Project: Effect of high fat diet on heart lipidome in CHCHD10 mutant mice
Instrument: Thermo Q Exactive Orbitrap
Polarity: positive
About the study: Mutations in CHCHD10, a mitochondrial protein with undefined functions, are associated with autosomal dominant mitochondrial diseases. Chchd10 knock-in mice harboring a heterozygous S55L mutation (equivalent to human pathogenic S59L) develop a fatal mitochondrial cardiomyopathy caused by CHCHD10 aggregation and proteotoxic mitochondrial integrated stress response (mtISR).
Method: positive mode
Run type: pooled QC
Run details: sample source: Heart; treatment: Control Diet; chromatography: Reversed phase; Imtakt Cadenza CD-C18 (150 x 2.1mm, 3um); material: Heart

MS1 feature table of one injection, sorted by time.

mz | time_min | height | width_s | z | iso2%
567.0574 | 1.99 | 4.1e5 | 9 | - | -
426.0690 | 1.99 | 4.1e5 | 7 | - | -
266.0740 | 1.99 | 4.0e5 | 9 | - | -
279.0726 | 1.99 | 4.0e5 | 6 | - | -
507.1200 | 1.99 | 4.0e5 | 6 | - | -
476.0214 | 1.99 | 3.9e5 | 6 | - | -
924.8982 | 1.99 | 3.9e5 | 7 | - | -
250.1585 | 1.99 | 3.8e5 | 6 | - | -
269.0873 | 2.02 | 7.8e6 | 10 | 1 | -
400.1567 | 2.02 | 4.2e6 | 9 | 1 | -
575.1236 | 2.02 | 3.3e6 | 10 | 1 | -
276.1799 | 2.02 | 2.6e6 | 9 | 1 | -
422.1383 | 2.02 | 1.6e6 | 9 | - | -
559.1498 | 2.02 | 1.1e6 | 7 | 1 | -
585.2871 | 2.02 | 1.1e6 | 9 | - | -
470.0137 | 2.02 | 1.1e6 | 7 | - | -
284.0982 | 2.02 | 1.0e6 | 10 | - | -
537.1679 | 2.02 | 9.0e5 | 7 | - | -
811.0311 | 2.02 | 8.2e5 | 6 | - | -
401.1132 | 2.02 | 8.0e5 | 14 | - | -
629.3129 | 2.02 | 7.6e5 | 7 | 1 | -
501.0650 | 2.02 | 7.2e5 | 6 | - | -
315.1419 | 2.02 | 6.2e5 | 9 | - | -
376.0502 | 2.02 | 6.0e5 | 6 | - | -
415.1561 | 2.02 | 5.6e5 | 7 | - | -
416.0018 | 2.02 | 5.0e5 | 6 | - | -
773.0758 | 2.02 | 4.2e5 | 7 | - | -
268.1033 | 2.04 | 8.6e6 | 9 | 1 | -
497.2347 | 2.04 | 1.8e6 | 7 | 1 | 12
541.2610 | 2.04 | 1.5e6 | 7 | - | -
520.3317 | 2.04 | 1.3e6 | 9 | 1 | -
564.3580 | 2.04 | 8.7e5 | 9 | 1 | -
427.1073 | 2.04 | 4.9e5 | 7 | - | -
365.1564 | 2.06 | 2.5e6 | 9 | 1 | 9
409.1824 | 2.06 | 2.2e6 | 7 | 1 | 7
453.2086 | 2.06 | 2.1e6 | 9 | 1 | -
388.2531 | 2.06 | 1.6e6 | 9 | 1 | -
476.3056 | 2.06 | 1.5e6 | 9 | 1 | -
432.2802 | 2.06 | 1.5e6 | 9 | - | -
443.0815 | 2.06 | 1.2e6 | 10 | - | -
608.3837 | 2.06 | 5.5e5 | 9 | - | -
652.4100 | 2.06 | 3.8e5 | 9 | - | -
321.1302 | 2.09 | 1.6e6 | 7 | 1 | -
277.1041 | 2.09 | 1.2e6 | 7 | - | -
344.2270 | 2.09 | 1.2e6 | 9 | 1 | -
300.2010 | 2.09 | 8.8e5 | 7 | 1 | 67
283.1745 | 2.09 | 4.1e5 | 7 | - | -
304.2112 | 2.11 | 3.7e6 | 9 | 1 | -
298.0962 | 2.11 | 8.8e5 | 9 | 1 | -
260.1851 | 2.11 | 7.7e5 | 9 | 1 | -
361.1384 | 2.14 | 6.4e5 | 10 | 1 | -
359.1028 | 2.19 | 1.8e6 | 9 | 1 | 10
317.0924 | 2.19 | 7.9e5 | 8 | 1 | 9
602.3734 | 2.21 | 5.7e5 | 8 | 1 | -
514.3215 | 2.23 | 7.3e5 | 6 | 1 | -
558.3475 | 2.23 | 7.1e5 | 7 | 1 | -
330.2268 | 2.23 | 5.6e5 | 7 | 1 | -
286.2006 | 2.23 | 4.3e5 | 9 | 1 | -
535.2503 | 2.23 | 4.1e5 | 6 | 1 | -
579.2769 | 2.23 | 3.8e5 | 6 | 1 | -
331.2042 | 2.24 | 2.0e6 | 8 | 1 | 6
310.2005 | 2.24 | 1.5e6 | 7 | 1 | -
369.1597 | 2.24 | 5.0e5 | 8 | 1 | 13
470.2952 | 2.24 | 4.8e5 | 8 | 1 | -
288.2162 | 2.30 | 5.3e5 | 7 | 1 | -
332.2423 | 2.33 | 3.1e6 | 10 | 1 | 2
399.1438 | 2.49 | 9.6e5 | 65 | - | -
358.2581 | 2.55 | 2.1e6 | 9 | 1 | 3
282.1461 | 2.58 | 1.5e6 | 8 | 1 | 8
287.2146 | 2.61 | 1.8e6 | 8 | 1 | 5
316.2477 | 2.69 | 7.2e5 | 8 | 1 | -
384.2737 | 2.79 | 2.0e6 | 8 | 1 | 4
360.2737 | 2.81 | 5.9e6 | 9 | 1 | 3
442.3368 | 2.86 | 5.6e5 | 10 | 1 | -
266.1512 | 2.94 | 1.7e6 | 10 | 1 | 8
500.3786 | 3.07 | 7.2e5 | 11 | - | -
453.3679 | 3.10 | 7.1e5 | 9 | 1 | 5
509.3346 | 3.10 | 3.9e5 | 10 | 1 | -
583.2537 | 3.21 | 1.8e6 | 10 | 1 | -
386.2891 | 3.22 | 6.9e6 | 11 | 1 | 4
416.2571 | 3.25 | 5.0e6 | 9 | 1 | -
342.2630 | 3.25 | 5.8e5 | 9 | 1 | -
768.5353 | 3.30 | 5.1e5 | 5 | 1 | -
414.2139 | 3.30 | 4.1e5 | 8 | - | -
327.0070 | 3.31 | 2.5e6 | 7 | 1 | 99
368.2785 | 3.31 | 7.8e5 | 10 | - | -
436.3156 | 3.32 | 7.6e6 | 8 | 1 | -
331.0011 | 3.32 | 7.2e5 | 8 | 1 | -
421.3159 | 3.33 | 3.5e6 | 8 | 1 | 5
449.3472 | 3.33 | 3.2e6 | 8 | 1 | -
394.2681 | 3.34 | 6.0e5 | 8 | 1 | -
465.3696 | 3.34 | 9.6e5 | 8 | - | -
635.1569 | 3.34 | 6.5e5 | 10 | - | -
558.4195 | 3.35 | 1.2e6 | 11 | - | -
636.1623 | 3.36 | 4.4e5 | 8 | - | -
413.3080 | 3.40 | 8.6e5 | 9 | 1 | -
412.3045 | 3.44 | 3.4e6 | 10 | - | -
344.2787 | 3.48 | 2.9e6 | 9 | 1 | 2
583.2537 | 3.54 | 4.2e6 | 10 | 1 | 7
605.2358 | 3.54 | 4.4e5 | 10 | - | -
582.2457 | 3.55 | 6.6e5 | 11 | - | -
343.2948 | 3.58 | 1.0e6 | 8 | 1 | -
302.2141 | 3.64 | 6.5e5 | 8 | 1 | -
616.4619 | 3.64 | 8.3e5 | 11 | 1 | -
388.3048 | 3.68 | 7.5e6 | 12 | 1 | 3
288.2526 | 3.72 | 3.5e6 | 8 | 1 | 2
409.1741 | 3.77 | 5.2e5 | 8 | 1 | -
518.2618 | 3.77 | 5.1e5 | 7 | 1 | 6
404.2187 | 3.77 | 4.7e5 | 8 | 1 | -
425.1479 | 3.78 | 1.6e6 | 8 | 1 | 7
387.1922 | 3.78 | 4.7e6 | 8 | 1 | 3
613.4384 | 3.78 | 4.3e5 | 9 | 1 | -
432.2500 | 3.79 | 1.5e6 | 8 | 1 | 5
488.3126 | 3.79 | 5.0e5 | 8 | 1 | 7
370.2941 | 3.95 | 6.4e6 | 8 | 1 | -
674.5029 | 3.96 | 1.0e6 | 11 | 1 | 13
474.3104 | 3.96 | 4.0e5 | 10 | - | -
617.3568 | 3.97 | 9.4e5 | 12 | 1 | -
394.2946 | 3.97 | 5.3e5 | 6 | - | -
816.4569 | 3.97 | 4.3e5 | 6 | 1 | -
372.3181 | 3.99 | 1.1e6 | 92 | - | -
859.5379 | 4.00 | 6.3e6 | 7 | 1 | 23
531.3929 | 4.00 | 1.3e6 | 10 | - | -
304.2988 | 4.01 | 7.0e5 | 6 | - | -
429.2656 | 4.02 | 7.2e6 | 10 | - | -
416.2572 | 4.02 | 4.6e6 | 9 | 1 | 3
428.2577 | 4.02 | 2.2e6 | 8 | - | -
414.2410 | 4.02 | 7.2e5 | 7 | - | -
423.3573 | 4.02 | 5.0e5 | 12 | - | -
517.3775 | 4.04 | 9.1e5 | 10 | 1 | -
415.2476 | 4.04 | 4.5e5 | 4 | - | -
493.2811 | 4.04 | 3.8e5 | 8 | - | -
532.3972 | 4.05 | 6.8e5 | 8 | - | -
471.2997 | 4.06 | 4.8e5 | 4 | - | -
392.2533 | 4.16 | 1.2e6 | 7 | 1 | -
493.3737 | 4.16 | 8.0e5 | 7 | 1 | 6
396.3098 | 4.19 | 2.8e6 | 8 | 1 | 4
583.2537 | 4.31 | 1.5e6 | 8 | 1 | 10
385.2727 | 4.31 | 4.2e5 | 9 | 1 | -
571.2849 | 4.31 | 1.1e6 | 9 | 1 | 3
592.2634 | 4.33 | 5.0e5 | 8 | 1 | -
570.2815 | 4.33 | 3.3e6 | 9 | - | -
732.5449 | 4.33 | 8.7e5 | 12 | 1 | -
566.3232 | 4.35 | 3.8e5 | 8 | 1 | 9
478.3206 | 4.40 | 1.3e6 | 9 | 1 | -
351.2521 | 4.40 | 4.0e5 | 9 | 1 | -
542.3230 | 4.44 | 2.5e6 | 9 | 1 | 6
440.3359 | 4.45 | 7.5e6 | 13 | 1 | -
638.3285 | 4.46 | 2.1e6 | 8 | 1 | 9
621.3020 | 4.47 | 8.6e6 | 8 | 1 | 7
603.2915 | 4.47 | 3.2e6 | 8 | 1 | 8
659.2563 | 4.47 | 1.1e6 | 8 | 1 | 11
464.3360 | 4.47 | 8.1e5 | 8 | 1 | -
665.2657 | 4.47 | 7.8e5 | 9 | 1 | 7
643.2839 | 4.48 | 3.7e6 | 8 | 1 | 8
280.2628 | 4.49 | 2.8e6 | 7 | 1 | 2
546.2816 | 4.49 | 5.6e5 | 8 | - | -
298.2733 | 4.52 | 2.3e6 | 8 | 1 | -
437.3728 | 4.53 | 2.7e6 | 8 | 1 | 5
459.3547 | 4.53 | 4.1e5 | 8 | 1 | -
597.3024 | 4.57 | 1.1e6 | 8 | 1 | 7
579.2918 | 4.57 | 4.1e5 | 8 | 1 | 8
337.2729 | 4.58 | 1.7e6 | 9 | 1 | 3
619.2843 | 4.59 | 6.6e5 | 7 | 1 | -
522.2818 | 4.64 | 5.1e5 | 8 | 1 | -
790.5869 | 4.70 | 8.4e5 | 10 | 1 | 14
468.3077 | 4.73 | 9.6e5 | 7 | 1 | 5
518.3234 | 4.76 | 2.7e6 | 14 | 1 | 6
289.2560 | 4.79 | 1.6e6 | 7 | 1 | -
310.2346 | 4.79 | 3.1e6 | 7 | 1 | -
326.2086 | 4.81 | 4.5e5 | 7 | - | -
396.3100 | 4.82 | 1.7e6 | 15 | 1 | 4
567.2857 | 4.83 | 4.0e5 | 10 | - | -
466.3521 | 4.88 | 6.3e5 | 13 | - | -
268.2628 | 4.92 | 6.7e5 | 9 | 1 | -
371.3259 | 4.94 | 1.3e6 | 10 | 1 | -
668.4933 | 4.97 | 4.7e5 | 8 | 1 | 8
337.2727 | 4.98 | 2.9e6 | 7 | 1 | 4
509.2864 | 4.98 | 1.2e6 | 8 | 1 | 4
531.2685 | 4.98 | 7.2e5 | 8 | 1 | -
472.3408 | 5.02 | 6.5e5 | 7 | 1 | -
363.2882 | 5.03 | 2.4e6 | 8 | 1 | 3
516.3043 | 5.03 | 8.0e5 | 7 | 1 | -
848.6276 | 5.03 | 5.6e5 | 10 | 1 | 21
468.3072 | 5.04 | 6.4e6 | 7 | 1 | 5
623.3172 | 5.04 | 1.8e6 | 8 | 1 | 13
1135.6688 | 5.04 | 1.3e6 | 5 | 1 | 29
645.2999 | 5.04 | 8.9e5 | 7 | 1 | -
490.2896 | 5.04 | 4.6e5 | 7 | 1 | -
652.2914 | 5.04 | 4.3e5 | 7 | - | -
606.2937 | 5.05 | 6.4e6 | 6 | 1 | 10
605.3070 | 5.05 | 5.7e5 | 8 | - | -
640.3436 | 5.06 | 5.0e5 | 7 | - | -
422.3252 | 5.08 | 2.7e6 | 8 | 1 | -
800.5701 | 5.08 | 4.9e5 | 11 | 1 | -
550.3284 | 5.08 | 4.9e5 | 4 | - | -
572.2965 | 5.15 | 8.6e5 | 10 | 1 | 8
424.3619 | 5.15 | 4.1e5 | 10 | - | -
504.3190 | 5.15 | 3.9e5 | 8 | 1 | -
756.5441 | 5.18 | 8.2e5 | 8 | 1 | -
468.3883 | 5.18 | 8.1e5 | 8 | 1 | -
655.3140 | 5.18 | 7.8e5 | 8 | 1 | -
512.4150 | 5.20 | 6.9e5 | 7 | 1 | -
332.3300 | 5.21 | 1.6e6 | 8 | 1 | -
712.5190 | 5.21 | 1.2e6 | 8 | 1 | -
509.2861 | 5.21 | 8.7e5 | 11 | 1 | -
491.2757 | 5.21 | 5.8e5 | 8 | - | -
556.4400 | 5.21 | 4.8e5 | 8 | 1 | -
258.2784 | 5.21 | 4.5e5 | 8 | - | -
579.4257 | 5.23 | 3.8e5 | 9 | - | -
1087.6691 | 5.26 | 6.4e6 | 7 | 1 | -
1069.6220 | 5.26 | 4.1e6 | 7 | 1 | 24
1051.5750 | 5.26 | 3.0e6 | 7 | 1 | 31
606.2938 | 5.26 | 2.8e6 | 9 | 1 | -
1111.6684 | 5.26 | 2.8e6 | 6 | 1 | -
1091.6031 | 5.26 | 1.7e6 | 7 | 1 | -
1093.6185 | 5.26 | 1.3e6 | 6 | 1 | -
675.4064 | 5.26 | 6.0e5 | 6 | - | -
340.3199 | 5.26 | 5.7e5 | 7 | - | -
353.2675 | 5.26 | 5.4e5 | 11 | - | -
592.3265 | 5.26 | 4.8e5 | 6 | - | -
753.4038 | 5.26 | 4.7e5 | 7 | - | -
452.2756 | 5.26 | 4.6e5 | 7 | - | -
548.2730 | 5.28 | 7.8e6 | 9 | 1 | 4
596.3328 | 5.28 | 5.0e6 | 7 | 1 | 5
385.2724 | 5.28 | 4.1e6 | 7 | 1 | -
564.2477 | 5.28 | 2.3e6 | 7 | 1 | -
1073.5568 | 5.28 | 1.2e6 | 8 | 1 | -
570.2554 | 5.28 | 6.4e5 | 9 | - | -
1037.6537 | 5.28 | 6.1e5 | 6 | - | -
1109.6498 | 5.28 | 5.5e5 | 7 | 1 | -
668.4927 | 5.30 | 1.7e6 | 8 | 1 | -
516.3051 | 5.30 | 1.6e6 | 10 | 1 | -
532.2792 | 5.30 | 8.8e5 | 14 | - | -
284.2938 | 5.33 | 4.7e5 | 7 | - | -
486.3781 | 5.35 | 4.5e5 | 11 | - | -
363.2881 | 5.37 | 2.0e6 | 10 | 1 | -
624.4652 | 5.37 | 1.4e6 | 11 | 1 | -
1013.6528 | 5.37 | 1.3e6 | 6 | 1 | -
623.3187 | 5.37 | 1.2e6 | 9 | - | -
604.2900 | 5.37 | 6.4e5 | 8 | - | -
605.3062 | 5.37 | 6.3e5 | 10 | - | -
645.2998 | 5.37 | 5.0e5 | 9 | - | -
1063.6680 | 5.40 | 6.8e6 | 9 | 1 | 16
1061.6510 | 5.40 | 6.2e6 | 7 | 1 | -
1045.6219 | 5.40 | 3.6e6 | 9 | 1 | 17
502.3271 | 5.40 | 2.1e6 | 9 | 1 | -
1067.6038 | 5.40 | 1.1e6 | 10 | 1 | -
1085.6511 | 5.40 | 9.0e5 | 9 | 1 | -
961.6815 | 5.40 | 8.6e5 | 6 | - | -
1089.6834 | 5.42 | 2.3e6 | 6 | 1 | -
512.3343 | 5.42 | 1.4e6 | 8 | - | -
729.4045 | 5.42 | 1.2e6 | 11 | 1 | -
399.2494 | 5.42 | 9.5e5 | 7 | - | -
651.4070 | 5.42 | 9.0e5 | 9 | - | -
610.3488 | 5.44 | 6.0e6 | 7 | 1 | -
1021.6216 | 5.44 | 3.7e6 | 6 | 1 | 13
361.2726 | 5.44 | 3.2e6 | 8 | 1 | -
1043.6045 | 5.44 | 1.6e6 | 6 | 1 | -
580.4392 | 5.44 | 1.5e6 | 7 | 1 | -
592.3365 | 5.44 | 1.4e6 | 8 | 1 | -
1027.5770 | 5.44 | 1.1e6 | 6 | 1 | -
608.3099 | 5.44 | 6.6e5 | 7 | - | -
492.3664 | 5.44 | 4.6e5 | 8 | - | -
524.2734 | 5.47 | 4.5e6 | 7 | 1 | -
572.3332 | 5.47 | 2.8e6 | 7 | 1 | -
452.2757 | 5.47 | 2.2e6 | 8 | 1 | -
540.2478 | 5.47 | 1.1e6 | 7 | - | -
1003.5758 | 5.47 | 1.1e6 | 6 | 1 | 30
546.2557 | 5.47 | 7.6e5 | 6 | - | -
366.3358 | 5.47 | 7.2e5 | 7 | - | -
389.3035 | 5.47 | 4.4e5 | 8 | - | -
622.4517 | 5.47 | 4.0e5 | 14 | 1 | -
554.2864 | 5.49 | 4.8e6 | 8 | - | -
536.4146 | 5.49 | 9.8e5 | 7 | - | -
353.2676 | 5.49 | 5.9e5 | 7 | - | -
465.4044 | 5.49 | 3.9e5 | 8 | - | -
316.2472 | 5.51 | 9.5e5 | 7 | - | -
338.2292 | 5.51 | 6.1e5 | 6 | - | -
326.3771 | 5.51 | 6.0e5 | 7 | - | -
964.7113 | 5.51 | 5.4e5 | 10 | 1 | -
491.3727 | 5.51 | 5.1e5 | 8 | - | -
468.3673 | 5.54 | 5.8e6 | 10 | 1 | -
339.2885 | 5.54 | 1.5e6 | 7 | 1 | -
655.3147 | 5.54 | 8.8e5 | 11 | - | -
639.3424 | 5.54 | 4.9e5 | 9 | - | -
252.2677 | 5.54 | 3.9e5 | 6 | - | -
300.2888 | 5.56 | 8.6e6 | 9 | 1 | -
500.2732 | 5.56 | 3.6e6 | 9 | 1 | -
555.2908 | 5.56 | 3.1e6 | 11 | 1 | -
573.3019 | 5.56 | 1.8e6 | 7 | 1 | -
979.5748 | 5.56 | 6.6e5 | 7 | 1 | -
595.2839 | 5.56 | 5.9e5 | 9 | - | -
520.2748 | 5.56 | 5.8e5 | 9 | - | -
593.2997 | 5.56 | 3.9e5 | 11 | - | -
343.2234 | 5.56 | 3.8e5 | 11 | - | -
389.1108 | 5.56 | 3.8e5 | 7 | - | -
337.2726 | 5.58 | 5.2e6 | 7 | 1 | -
528.3075 | 5.58 | 3.4e6 | 9 | 1 | -
997.6220 | 5.58 | 3.3e6 | 6 | 1 | 16
303.2310 | 5.58 | 3.3e6 | 9 | 1 | -
520.3063 | 5.58 | 2.8e6 | 9 | - | -
1061.6513 | 5.58 | 1.7e6 | 6 | 1 | -
1019.6041 | 5.58 | 1.4e6 | 6 | 1 | -
548.3334 | 5.58 | 1.4e6 | 7 | 1 | -
862.5539 | 5.58 | 9.6e5 | 6 | 1 | -
955.5750 | 5.58 | 7.3e5 | 6 | 1 | -
598.3475 | 5.58 | 7.0e5 | 6 | - | -
313.2728 | 5.58 | 6.9e5 | 10 | - | -
412.3407 | 5.58 | 5.5e5 | 9 | - | -
627.2975 | 5.58 | 4.9e5 | 21 | - | -
561.2964 | 5.58 | 4.6e5 | 11 | - | -
520.4139 | 5.58 | 4.6e5 | 11 | - | -
722.5035 | 5.58 | 4.6e5 | 9 | - | -
586.3486 | 5.61 | 5.8e6 | 7 | 1 | -
470.3841 | 5.61 | 1.3e6 | 9 | - | -
516.2483 | 5.61 | 7.4e5 | 9 | 1 | -
430.3517 | 5.61 | 4.6e5 | 10 | - | -
498.2818 | 5.61 | 4.4e5 | 10 | - | -
550.2883 | 5.61 | 4.4e5 | 9 | - | -
352.3199 | 5.61 | 4.1e5 | 24 | - | -
530.2860 | 5.63 | 1.8e6 | 7 | 1 | -
508.3385 | 5.63 | 1.8e6 | 9 | - | -
295.2260 | 5.63 | 1.0e6 | 14 | - | -
277.2153 | 5.63 | 4.2e5 | 24 | - | -
482.3231 | 5.66 | 4.7e6 | 9 | 1 | -
450.3565 | 5.66 | 3.3e6 | 9 | 1 | 7
569.3018 | 5.66 | 1.0e6 | 10 | - | -
474.3575 | 5.66 | 5.9e5 | 7 | 1 | -
678.4763 | 5.66 | 4.0e5 | 12 | - | -
314.2680 | 5.66 | 3.8e5 | 9 | - | -
284.3303 | 5.68 | 8.2e6 | 7 | 1 | -
370.3307 | 5.68 | 5.4e5 | 24 | - | -
438.3776 | 5.68 | 4.0e5 | 32 | 1 | -
1065.6848 | 5.68 | 3.8e5 | 7 | 1 | -
581.3071 | 5.70 | 2.4e6 | 9 | 1 | -
599.3177 | 5.70 | 1.5e6 | 10 | 1 | -
621.2999 | 5.70 | 1.0e6 | 7 | 1 | -
758.0267 | 5.70 | 5.0e5 | 6 | - | -
372.3463 | 5.70 | 4.3e5 | 9 | - | -
279.2787 | 5.70 | 4.0e5 | 7 | - | -
592.3359 | 5.73 | 5.2e6 | 7 | 1 | 6
584.3099 | 5.73 | 2.5e6 | 9 | 1 | 8
608.3098 | 5.73 | 1.9e6 | 9 | 1 | -
584.3310 | 5.73 | 1.1e6 | 7 | 1 | -
612.3648 | 5.73 | 5.3e5 | 7 | 1 | -
522.2561 | 5.73 | 4.0e5 | 19 | 1 | -
339.2885 | 5.75 | 7.0e6 | 9 | 1 | 3
298.3460 | 5.75 | 2.5e6 | 9 | 1 | -
511.3024 | 5.75 | 1.7e6 | 9 | 1 | -
493.2913 | 5.75 | 7.0e5 | 7 | 1 | -
516.2490 | 5.75 | 4.7e5 | 7 | - | -
596.3696 | 5.78 | 5.6e6 | 7 | 1 | 9
533.2839 | 5.78 | 2.1e6 | 9 | 1 | -
645.3319 | 5.78 | 9.0e5 | 9 | 1 | -
556.3018 | 5.78 | 6.1e5 | 7 | - | -
800.5712 | 5.78 | 6.1e5 | 6 | 1 | -
618.3510 | 5.78 | 4.2e5 | 9 | - | -
555.2660 | 5.78 | 4.0e5 | 9 | 1 | -
549.2568 | 5.78 | 4.0e5 | 6 | - | -
590.4251 | 5.78 | 3.9e5 | 10 | 1 | 17
485.2863 | 5.80 | 2.4e6 | 9 | 1 | -
313.2729 | 5.80 | 2.1e6 | 9 | 1 | -
449.2651 | 5.80 | 1.0e6 | 7 | 1 | -
467.2760 | 5.83 | 2.2e6 | 7 | 1 | -
508.3388 | 5.83 | 2.1e6 | 10 | 1 | -
507.2688 | 5.83 | 1.7e6 | 7 | 1 | -
595.3164 | 5.83 | 1.1e6 | 10 | 1 | -
756.5448 | 5.83 | 8.2e5 | 9 | 1 | -
515.3831 | 5.83 | 7.0e5 | 7 | 1 | -
529.2509 | 5.83 | 4.6e5 | 7 | - | -
549.4150 | 5.85 | 4.7e5 | 9 | 2 | -
284.2940 | 5.87 | 2.2e6 | 9 | 1 | -
712.5188 | 5.87 | 1.1e6 | 7 | 1 | -
598.3490 | 5.87 | 6.3e5 | 9 | 1 | -
550.2892 | 5.90 | 2.6e6 | 9 | 1 | 8
504.3074 | 5.90 | 2.4e6 | 9 | 1 | 5
450.3567 | 5.90 | 2.3e6 | 14 | 1 | -
387.2884 | 5.90 | 7.8e5 | 9 | 1 | -
566.2636 | 5.90 | 5.8e5 | 9 | 1 | -
572.2718 | 5.92 | 5.6e5 | 9 | 1 | -
420.3311 | 5.92 | 4.8e5 | 47 | 1 | -
372.3460 | 5.92 | 4.3e5 | 9 | - | -
668.4927 | 5.94 | 1.7e6 | 9 | 1 | 9
476.3726 | 5.94 | 1.4e6 | 9 | 1 | -
412.3409 | 5.94 | 5.2e5 | 10 | 1 | -
534.2945 | 5.97 | 3.5e6 | 9 | 1 | 7
270.3148 | 5.97 | 2.4e6 | 9 | 1 | -
342.3357 | 5.97 | 1.1e6 | 7 | 1 | -
368.3152 | 5.97 | 5.0e5 | 12 | - | -
705.4037 | 5.97 | 4.5e5 | 6 | - | -
776.5713 | 5.97 | 4.4e5 | 9 | 1 | -
624.4666 | 5.99 | 1.5e6 | 7 | 1 | -
319.2235 | 5.99 | 1.4e6 | 9 | 1 | -
297.2416 | 5.99 | 1.2e6 | 10 | 1 | -
621.3318 | 5.99 | 7.6e5 | 13 | 1 | -
279.2311 | 5.99 | 6.2e5 | 9 | 1 | -
329.2101 | 5.99 | 4.4e5 | 7 | - | -
578.4355 | 5.99 | 3.8e5 | 10 | 2 | -
588.3644 | 6.02 | 9.8e5 | 10 | 1 | -
